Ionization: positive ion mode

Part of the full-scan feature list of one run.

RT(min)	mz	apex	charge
17.33	782.729	1.8e1	-
17.33	436.356	1.6e1	-
17.34	670.613	5.8e1	-
17.34	182.191	5.5e1	-
17.34	627.549	5.3e1	-
17.34	655.598	5.0e1	-
17.34	102.129	3.6e1	-
17.34	542.550	3.1e1	-
17.34	355.282	2.2e1	-
17.34	541.449	1.8e1	-
17.34	656.603	5.9e1	-
17.34	357.265	4.2e1	-
17.34	598.623	3.7e1	-
17.34	146.980	3.6e1	-
17.34	751.718	2.2e1	-
17.34	761.714	2.1e1	-
17.34	501.391	1.9e1	-
17.35	694.695	5.5e1	-
17.35	551.528	5.5e1	-
17.35	712.659	4.3e1	-
17.36	659.618	6.2e1	-
17.36	601.532	5.5e1	-
17.36	657.604	5.0e1	-
17.36	535.489	4.6e1	-
17.36	413.274	3.2e1	-
17.36	217.105	3.1e1	-
17.36	612.635	3.1e1	-
17.36	371.268	2.8e1	-
17.36	504.455	2.4e1	-
17.36	105.956	1.1e1	-
17.37	668.613	4.8e1	-
17.37	683.642	4.3e1	-
17.37	573.510	4.2e1	-
17.37	558.501	3.9e1	-
17.37	719.707	3.3e1	-
17.38	675.639	6.1e1	-
17.38	498.500	3.1e1	-
17.38	518.464	2.9e1	-
17.38	438.383	2.8e1	-
17.38	481.449	2.0e1	-
17.38	136.020	1.3e1	-
17.39	546.488	4.8e1	-
17.39	537.520	4.0e1	-
17.39	445.313	3.5e1	-
17.39	513.506	2.1e1	-
17.39	226.950	2.0e1	-
17.39	408.365	2.0e1	-
17.40	684.621	5.7e1	-
17.40	687.631	4.7e1	-
17.40	494.464	2.9e1	-
17.40	129.991	2.6e1	-
17.40	477.403	2.1e1	-
17.40	734.698	5.8e1	-
17.40	534.495	5.7e1	-
17.40	571.482	5.5e1	-
17.40	720.718	4.6e1	-
17.40	521.487	4.3e1	-
17.40	158.963	2.7e1	-
17.40	555.564	2.4e1	-
17.40	709.497	2.4e1	-
17.40	484.370	1.5e1	-
17.41	642.583	5.7e1	-
17.41	673.623	5.4e1	-
17.41	698.648	4.3e1	-
17.41	559.489	4.1e1	-
17.41	655.589	4.1e1	-
17.41	480.449	2.8e1	-
17.41	505.451	2.7e1	-
17.42	560.503	6.0e1	-
17.42	574.532	5.9e1	-
17.42	587.518	5.4e1	-
17.42	542.559	3.7e1	-
17.42	556.578	3.3e1	-
17.42	744.715	3.1e1	-
17.42	511.493	2.9e1	-
17.42	639.669	2.9e1	-
17.43	655.599	4.8e1	-
17.43	710.649	3.7e1	-
17.43	518.455	3.3e1	-
17.44	706.692	6.2e1	-
17.44	704.685	6.1e1	-
17.44	540.534	6.1e1	-
17.44	510.496	4.5e1	-
17.44	728.684	3.3e1	-
17.44	770.744	2.8e1	-
17.44	481.440	1.5e1	-
17.45	859.594	5.5e1	-
17.45	752.508	2.7e1	-
17.45	823.573	2.5e1	-
17.45	780.524	5.5e1	-
17.45	732.697	5.4e1	-
17.45	774.489	5.1e1	-
17.45	586.521	4.6e1	-
17.46	672.639	5.6e1	-
17.46	829.499	3.8e1	-
17.46	335.266	3.6e1	-
17.46	625.320	3.2e1	-
17.46	509.483	2.8e1	-
17.46	882.482	2.5e1	-
17.47	697.637	4.3e1	-
17.48	628.563	6.2e1	-
17.49	716.690	5.5e1	-
17.49	553.543	4.9e1	-
17.49	525.508	3.9e1	-
17.49	705.686	3.8e1	-
17.49	507.451	2.5e1	-
17.49	571.592	1.5e1	-
17.50	700.638	5.6e1	-
17.50	677.654	4.9e1	-
17.50	675.656	4.8e1	-
17.50	709.641	4.8e1	-
17.50	520.475	4.5e1	-
17.50	583.595	4.3e1	-
17.50	521.476	4.2e1	-
17.50	721.702	3.4e1	-
17.50	959.559	3.3e1	-
17.50	558.510	3.0e1	-
17.50	751.713	1.9e1	-
17.50	600.541	6.2e1	-
17.50	581.571	5.8e1	-
17.50	661.471	4.1e1	-
17.50	739.691	2.8e1	-
17.51	657.596	4.7e1	-
17.51	146.980	4.4e1	-
17.51	612.540	4.3e1	-
17.51	701.662	3.7e1	-
17.51	749.740	2.4e1	-
17.52	603.547	6.1e1	-
17.52	668.623	5.8e1	-
17.52	575.521	5.5e1	-
17.52	561.510	5.4e1	-
17.52	498.499	3.5e1	-
17.52	507.472	3.4e1	-
17.52	740.684	3.2e1	-
17.52	513.402	2.2e1	-
17.52	500.515	1.8e1	-
17.52	380.333	1.8e1	-
17.52	402.284	1.2e1	-
17.53	673.610	5.8e1	-
17.53	546.485	5.0e1	-
17.53	522.492	4.6e1	-
17.53	445.314	4.2e1	-
17.53	730.681	3.9e1	-
17.53	541.547	3.6e1	-
17.53	513.514	2.0e1	-
17.53	265.964	1.7e1	-
17.54	712.647	4.4e1	-
17.54	508.476	3.9e1	-
17.54	744.692	3.7e1	-
17.54	746.711	3.4e1	-
17.54	519.460	3.0e1	-
17.54	339.352	1.8e1	-
17.54	112.089	1.4e1	-
17.55	628.566	5.5e1	-
17.55	629.574	5.5e1	-
17.55	547.495	4.6e1	-
17.55	752.715	3.9e1	-
17.55	545.470	3.8e1	-
17.55	532.467	3.6e1	-
17.55	511.497	2.7e1	-
17.55	273.171	2.6e1	-
17.55	495.453	2.5e1	-
17.55	480.439	2.3e1	-
17.55	751.729	2.2e1	-
17.55	478.432	2.1e1	-
17.55	484.385	2.0e1	-
17.56	710.663	6.1e1	-
17.56	656.604	6.0e1	-
17.56	526.527	5.6e1	-
17.56	691.671	4.3e1	-
17.56	585.497	4.2e1	-
17.56	584.608	4.2e1	-
17.56	510.491	4.1e1	-
17.56	728.691	3.3e1	-
17.56	470.461	2.2e1	-
17.56	182.192	5.3e1	-
17.56	512.504	3.1e1	-
17.57	764.534	3.7e1	-
17.57	531.448	3.1e1	-
17.57	725.614	1.8e1	-
17.57	250.176	1.2e1	-
17.58	128.143	5.7e1	-
17.58	543.436	2.2e1	-
17.58	424.372	1.6e1	-
17.58	781.699	1.6e1	-
17.59	102.128	6.2e1	-
17.59	704.703	5.1e1	-
17.59	567.566	4.9e1	-
17.59	683.615	4.4e1	-
17.59	401.288	3.9e1	-
17.60	672.642	5.2e1	-
17.60	357.260	4.4e1	-
17.60	116.105	4.3e1	-
17.60	443.325	4.3e1	-
17.61	581.563	6.0e1	-
17.61	385.297	3.2e1	-
17.61	713.674	2.9e1	-
17.61	358.260	1.9e1	-
17.61	496.480	3.4e1	-
17.61	754.693	3.2e1	-
